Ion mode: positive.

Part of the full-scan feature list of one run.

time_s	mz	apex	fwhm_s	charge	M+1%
300	130.006	8.1e0	5	-	-
302	493.144	1.5e1	4	-	-
302	565.153	9.1e0	3	-	-
302	141.965	3.1e1	6	-	-
302	569.322	2.5e1	3	2	74
302	169.980	1.8e1	7	-	-
302	143.047	4.1e0	5	-	-
303	655.195	3.7e1	4	-	-
303	100.508	9.1e0	6	-	-
303	186.958	3.1e1	11	-	-
303	145.931	1.1e1	6	-	-
304	159.969	1.3e1	13	-	-
305	186.962	3.4e1	7	-	-
305	142.964	8.1e0	3	-	-
305	163.073	1.2e1	4	-	-
305	114.975	1.2e1	5	-	-
306	236.942	5.1e0	4	-	-
306	478.124	1.7e1	4	-	-
307	596.201	1.8e1	2	-	-
308	187.969	5.1e0	3	-	-
308	111.985	1.4e1	9	-	-
309	158.005	2.0e1	9	-	-
309	102.014	7.2e0	5	-	-
310	774.242	1.2e1	6	-	-
311	642.376	4.1e0	4	-	-
312	434.131	1.6e1	3	-	-
312	503.188	1.0e1	4	-	-
312	100.512	9.1e0	3	-	-
313	114.974	9.1e0	4	-	-
313	143.041	3.0e0	5	-	-
313	156.971	1.1e1	3	-	-
314	105.035	1.9e1	3	-	-
314	110.021	1.3e1	5	-	-
314	159.974	8.6e0	6	-	-
314	761.273	6.1e0	4	-	-
315	171.991	8.1e0	6	-	-
315	186.959	2.9e1	5	-	-
315	169.983	1.3e1	11	-	-
315	155.976	4.1e0	4	-	-
316	141.966	3.7e1	4	-	-
317	1036.202	9.1e0	4	-	-
317	426.026	7.1e0	6	-	-
317	525.135	3.1e1	3	-	-
317	354.095	3.0e1	7	-	-
317	1041.195	2.9e1	3	-	-
317	100.509	1.3e1	4	-	-
317	758.212	9.1e0	6	-	-
317	428.229	8.1e0	2	-	-
318	636.059	1.8e1	5	-	-
318	330.083	1.1e1	5	-	-
318	115.964	1.1e1	7	-	-
318	955.265	3.4e1	3	-	-
319	877.193	5.1e0	4	-	-
319	515.126	1.1e1	5	-	-
319	111.979	1.1e1	7	-	-
320	139.027	3.7e0	5	-	-
321	845.234	2.1e1	4	-	-
321	507.122	1.1e1	4	-	-
321	102.093	6.1e0	7	-	-
322	156.962	5.1e0	5	-	-
322	169.978	1.0e1	3	-	-
322	143.044	7.1e0	5	-	-
323	158.006	1.7e1	5	-	-
324	258.897	8.1e0	3	-	-
324	159.963	1.4e1	8	-	-
325	149.958	4.1e0	4	-	-
326	145.928	1.3e1	3	-	-
326	114.971	1.2e1	5	-	-
326	110.019	1.2e1	13	-	-
326	126.956	7.1e0	4	-	-
326	111.523	7.1e0	9	-	-
327	685.180	1.3e1	2	-	-
328	113.011	4.1e0	5	-	-
328	112.960	1.2e1	3	-	-
329	171.999	1.1e1	5	-	-
330	139.029	5.1e0	7	-	-
331	746.185	1.2e1	6	-	-
331	714.212	1.1e1	4	-	-
331	332.095	7.1e0	4	-	-
332	155.000	9.1e0	4	-	-
332	737.230	8.7e0	3	-	-
332	736.262	6.1e0	5	-	-
332	143.038	4.1e0	5	-	-
332	141.965	3.4e1	3	-	-
332	835.271	1.8e1	3	-	-
332	130.009	9.1e0	2	-	-
333	715.195	1.8e1	3	-	-
333	241.887	1.0e1	4	-	-
333	597.147	3.0e0	3	-	-
334	145.935	1.1e1	3	-	-
334	112.957	9.1e0	7	-	-
334	801.229	2.4e1	3	-	-
334	145.930	1.0e1	5	-	-
335	115.971	1.2e1	6	-	-
335	129.954	5.1e0	4	-	-
335	110.021	2.1e1	7	-	-
335	102.016	9.7e0	5	-	-
335	331.077	4.3e0	2	-	-
335	102.093	3.0e0	4	-	-
335	102.126	3.0e0	5	-	-
